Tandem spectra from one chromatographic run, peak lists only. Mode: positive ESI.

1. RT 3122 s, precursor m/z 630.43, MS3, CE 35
580.8747/100
535.2577/50
621.4229/38
531.4402/37
516.9409/36
622.3678/33
612.7994/33
496.3351/31
467.5161/30
200.3871/24
613.5549/20
594.2922/17
228.1187/15
573.9312/13
478.4677/13
584.3344/11
308.1814/10
605.5439/9
452.3606/9
507.3522/9
620.2503/9
476.6661/9
413.2868/8
407.2538/7
581.5701/7
281.4081/7
555.4866/7
566.3742/7

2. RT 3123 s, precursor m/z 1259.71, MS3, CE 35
1241.7324/100
1224.6526/91
1242.6918/44
1215.7867/30
1130.6194/20
1032.7819/18
1231.9146/17
1160.4756/12
1112.8228/10
948.6824/9
622.7068/9
834.6006/9
1206.2134/9
716.4219/9
934.7859/8
1146.6259/8
578.4779/7
537.4526/7
1144.7264/6
935.7130/5
638.5764/5
917.6816/5
746.4166/5
1207.6121/5
847.7115/5
816.4318/5
723.1898/5
631.5182/4

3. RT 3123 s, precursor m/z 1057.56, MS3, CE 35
908.5114/100
583.4077/87
453.1358/25
809.5587/25
880.4111/20
1039.8679/15
566.5273/14
1034.0460/13
342.3253/12
763.7620/10
427.3560/9
873.7596/7
845.3486/7
797.8080/6
585.4224/6
538.5060/5
960.6484/5
873.1334/5
455.3505/5
603.5298/5
493.1646/5
475.1665/4
409.3704/4
793.3640/4
425.4367/4
615.4701/4
760.3997/4
486.3100/4

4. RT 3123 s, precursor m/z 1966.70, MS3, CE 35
1866.8406/100
1928.1663/19
1838.6479/17
1834.3435/17
1958.1084/16
1835.6865/14
1932.4089/13
1959.0071/11
1919.9380/11
1913.6143/10
1955.3730/10
1911.8901/9
1962.8040/8
1948.7053/8
1921.1274/8
1956.3767/6
1935.4258/6
1940.3826/5
1798.1047/5
1899.2595/4
1965.1763/4
1893.1438/4
1870.4526/4
1813.2290/4
1887.2175/4
1842.1013/4
1919.1970/4
1755.7256/4

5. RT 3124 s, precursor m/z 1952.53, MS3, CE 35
1945.5208/100
1914.7451/70
1886.3352/21
1925.9646/17
1949.5034/14
1941.1233/12
1877.3174/10
1895.1304/9
1944.6731/8
1942.1960/7
1910.4207/6
1920.9810/5
1913.6104/5
1925.1392/5
1931.8118/4
1933.8665/4
1814.7104/3
1943.3140/3
1867.1519/3
1827.2812/3
1802.3059/2

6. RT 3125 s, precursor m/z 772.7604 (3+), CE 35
723.1556/100
630.4474/83
1057.6072/46
1259.6737/43
908.4597/29
1084.2388/28
580.7539/16
1974.1937/14
1260.7025/12
1058.6085/12
583.4521/11
475.4253/9
1944.9354/8
1032.7041/8
1999.0634/7
909.6085/7
921.3892/7
1996.2882/6
1160.6438/6
529.2019/6
922.0464/6
454.7732/5
1906.3341/5
857.5856/5
1034.6996/5
809.5798/4
723.9232/4
970.5927/4

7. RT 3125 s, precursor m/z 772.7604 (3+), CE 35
1930.6149/100
1979.7133/92
1870.3912/92
723.0660/71
1954.2797/68
1966.5323/58
1999.5521/46
1952.3884/42
1989.8400/41
630.4575/38
1987.1222/37
1057.5095/36
1818.1852/32
1994.1656/25
1881.9020/23
1985.5458/23
1259.7302/23
1928.7312/21
1959.4484/20
1973.0409/18
1983.3195/17
908.6265/16
1942.8778/14
1955.5574/14
1977.0370/14
1933.3795/14
1850.6669/13
1997.8417/13

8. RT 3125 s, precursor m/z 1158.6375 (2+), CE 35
1008.5862/100
1999.0074/96
1903.3816/94
1951.3757/85
683.5311/73
682.5137/48
1982.8337/46
1996.2936/46
1970.2806/45
1009.6660/44
1980.9865/43
1967.2347/43
1977.9137/37
1007.7812/35
1984.6844/28
1886.3453/27
1974.9445/24
1983.6166/22
1997.8020/21
1959.7327/18
1140.3588/18
655.5405/17
1975.7111/17
1964.3038/17
1991.8231/15
1990.8728/14
1986.9641/14
1992.7878/13

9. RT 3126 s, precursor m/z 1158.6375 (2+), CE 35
1259.6202/100
1057.5801/80
1991.3185/32
1260.7468/25
1949.9069/18
1958.9327/17
1996.4401/16
1058.5610/13
1841.9451/13
1084.2651/9
1241.7169/9
1988.9730/6
1242.7101/6
682.4884/6
1975.4333/5
1956.8365/5
908.5016/5
1007.6088/5
1143.6923/4
1848.8097/4
683.4473/4
1255.8477/4
1842.9773/4
1824.0536/3
1142.6570/3
1713.8956/3
1009.6418/3
1141.3143/3

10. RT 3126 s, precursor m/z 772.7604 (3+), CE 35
723.3714/100
630.9921/40
630.3410/37
1934.8688/32
1084.7412/31
1057.5804/27
1951.0228/21
1260.6910/21
1259.6708/21
908.4695/21
1907.9919/19
1985.6857/17
1058.5234/17
1947.9685/16
909.5842/16
580.9234/14
921.8769/12
1937.1356/12
1997.0085/10
1995.1444/8
1059.7330/8
858.2657/7
1987.9520/7
724.4660/7
1998.6848/7
910.6002/7
583.3918/6
1955.9597/6

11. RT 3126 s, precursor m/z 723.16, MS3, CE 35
630.3039/100
580.9033/59
583.3514/17
531.3314/9
690.7125/9
326.3127/8
517.0397/8
567.0651/8
626.3583/6
631.9631/6
535.6873/5
571.9352/5
437.4401/4
496.5858/4
621.4798/3
692.0256/3
652.6303/3
632.8839/3
481.6713/3
678.7273/3
636.3270/2
504.2365/2
689.9446/2

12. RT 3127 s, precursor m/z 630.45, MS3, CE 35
580.8576/100
612.8805/34
516.7158/29
535.4412/24
571.8739/23
496.3647/22
616.7314/15
467.6043/14
531.3996/12
564.7537/12
621.8857/10
566.8801/9
515.9083/7
590.5248/7
583.1537/7
574.9862/6
524.4775/5
230.1216/5
518.7770/5
605.1711/4
525.3564/4
522.0646/3
585.4031/3
397.3105/3
308.3561/3
582.4923/3
490.1677/3
519.5014/3

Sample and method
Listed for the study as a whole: food metagenome, blank sample
MS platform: LTQ-FT (Thermo Fisher Scientific)
This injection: organism: food metagenome; food: Lactic acid bacteria beverages
Dataset: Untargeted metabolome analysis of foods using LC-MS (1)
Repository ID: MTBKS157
